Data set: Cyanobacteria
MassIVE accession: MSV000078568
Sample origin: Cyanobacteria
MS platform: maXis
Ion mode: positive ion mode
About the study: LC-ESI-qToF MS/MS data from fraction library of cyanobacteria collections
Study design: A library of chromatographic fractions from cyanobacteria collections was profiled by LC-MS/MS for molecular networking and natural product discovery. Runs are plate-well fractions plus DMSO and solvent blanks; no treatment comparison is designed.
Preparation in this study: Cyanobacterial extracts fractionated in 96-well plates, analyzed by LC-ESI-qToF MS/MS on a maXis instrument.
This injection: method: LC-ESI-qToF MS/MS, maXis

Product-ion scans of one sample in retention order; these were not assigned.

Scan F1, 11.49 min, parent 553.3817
112.047 : 6%,
158.052 : 8%,
238.250 : 6%,
245.066 : 7%,
309.016 : 9%,
371.114 : 6%,
393.242 : 8%,
464.524 : 8%,
465.531 : 8%,
485.393 : 95%,
486.395 : 24%,
487.407 : 6%,
508.551 : 10%,
510.573 : 7%,
511.226 : 7%,
514.196 : 6%,
537.355 : 7%,
550.503 : 8%,
550.627 : 28%,
551.358 : 100%,
551.629 : 12%,
553.378 : 33%

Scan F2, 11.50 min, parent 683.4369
158.966 : 6%,
226.948 : 12%,
231.134 : 5%,
271.146 : 5%,
297.287 : 7%,
312.215 : 7%,
340.913 : 6%,
362.932 : 8%,
430.097 : 6%,
430.315 : 6%,
446.332 : 5%,
485.400 : 8%,
512.171 : 6%,
522.597 : 6%,
613.342 : 8%,
615.325 : 6%,
660.458 : 5%,
680.416 : 6%,
680.613 : 6%,
681.418 : 11%,
681.652 : 6%,
683.431 : 100%

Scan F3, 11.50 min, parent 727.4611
158.964 : 8%,
216.929 : 6%,
226.950 : 12%,
249.117 : 8%,
252.875 : 8%,
312.183 : 8%,
321.868 : 11%,
333.207 : 6%,
336.923 : 7%,
396.314 : 7%,
417.197 : 8%,
430.910 : 20%,
485.394 : 22%,
591.077 : 6%,
640.459 : 7%,
657.363 : 13%,
659.374 : 7%,
660.417 : 12%,
685.436 : 24%,
686.457 : 7%,
724.504 : 8%,
727.461 : 100%

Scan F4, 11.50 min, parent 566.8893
130.995 : 15%,
134.086 : 14%,
144.102 : 15%,
158.967 : 37%,
223.117 : 14%,
223.167 : 14%,
226.953 : 100%,
282.318 : 21%,
294.939 : 38%,
311.291 : 16%,
362.923 : 56%,
363.937 : 14%,
430.909 : 50%,
434.284 : 16%,
456.846 : 18%,
485.183 : 16%,
485.395 : 26%,
497.242 : 14%,
564.357 : 15%,
564.605 : 18%,
564.855 : 20%,
565.334 : 31%

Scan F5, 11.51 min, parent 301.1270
195.120 : 7%,
231.086 : 7%,
258.275 : 7%,
283.177 : 10%,
299.114 : 6%,
299.215 : 8%,
301.126 : 100%

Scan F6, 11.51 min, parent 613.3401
167.108 : 6%,
191.154 : 8%,
253.072 : 6%,
281.053 : 6%,
282.318 : 12%,
327.232 : 8%,
355.080 : 7%,
379.941 : 9%,
406.233 : 7%,
410.666 : 7%,
464.420 : 7%,
483.526 : 6%,
525.289 : 7%,
539.484 : 7%,
578.505 : 6%,
609.663 : 6%,
610.093 : 8%,
610.363 : 12%,
610.425 : 9%,
611.371 : 10%,
611.428 : 100%,
613.342 : 65%

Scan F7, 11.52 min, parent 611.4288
135.004 : 6%,
158.959 : 7%,
165.013 : 6%,
211.109 : 6%,
282.316 : 14%,
283.325 : 6%,
303.142 : 7%,
340.313 : 6%,
438.428 : 6%,
442.296 : 6%,
497.339 : 6%,
557.554 : 7%,
565.236 : 6%,
567.585 : 7%,
576.400 : 6%,
608.403 : 8%,
608.672 : 27%,
609.383 : 13%,
609.452 : 10%,
609.675 : 18%,
609.739 : 6%,
611.425 : 100%

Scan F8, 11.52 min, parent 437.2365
147.116 : 4%,
169.188 : 5%,
184.885 : 4%,
195.174 : 5%,
233.232 : 7%,
235.002 : 4%,
290.704 : 4%,
359.141 : 5%,
387.273 : 4%,
434.262 : 6%,
435.134 : 5%,
435.214 : 9%,
435.261 : 5%,
435.295 : 4%,
435.375 : 4%,
437.238 : 100%

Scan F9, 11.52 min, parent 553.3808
80.067 : 9%,
149.139 : 7%,
226.946 : 6%,
268.293 : 7%,
269.307 : 6%,
298.349 : 7%,
391.144 : 7%,
402.882 : 6%,
414.182 : 6%,
466.235 : 6%,
482.261 : 7%,
485.390 : 76%,
486.395 : 30%,
493.555 : 10%,
506.574 : 6%,
508.545 : 8%,
509.552 : 10%,
550.628 : 43%,
551.172 : 8%,
551.358 : 100%,
551.628 : 10%,
553.382 : 23%

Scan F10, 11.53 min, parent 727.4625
186.100 : 5%,
200.954 : 5%,
283.256 : 5%,
296.196 : 6%,
303.111 : 6%,
320.867 : 9%,
362.938 : 6%,
395.213 : 5%,
485.391 : 9%,
540.908 : 5%,
579.439 : 5%,
657.362 : 7%,
658.392 : 5%,
679.860 : 6%,
685.427 : 22%,
686.423 : 7%,
721.645 : 6%,
723.492 : 7%,
724.508 : 6%,
724.599 : 6%,
725.553 : 5%,
727.456 : 100%

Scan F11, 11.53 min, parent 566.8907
123.040 : 14%,
158.964 : 27%,
226.952 : 100%,
227.957 : 26%,
228.957 : 15%,
253.877 : 15%,
265.962 : 22%,
285.209 : 16%,
294.938 : 14%,
362.924 : 54%,
363.933 : 14%,
372.164 : 19%,
430.914 : 36%,
464.517 : 18%,
498.938 : 16%,
499.361 : 24%,
522.614 : 14%,
525.270 : 14%,
563.461 : 14%,
564.599 : 29%,
565.290 : 15%,
565.365 : 36%

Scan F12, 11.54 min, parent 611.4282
212.203 : 6%,
226.951 : 13%,
261.180 : 6%,
282.317 : 30%,
283.321 : 8%,
295.220 : 6%,
297.245 : 7%,
320.872 : 6%,
326.975 : 6%,
336.927 : 10%,
355.065 : 6%,
355.161 : 6%,
485.402 : 7%,
492.547 : 6%,
520.570 : 21%,
530.510 : 6%,
608.665 : 29%,
609.054 : 8%,
609.354 : 13%,
609.392 : 18%,
609.666 : 14%,
611.424 : 100%
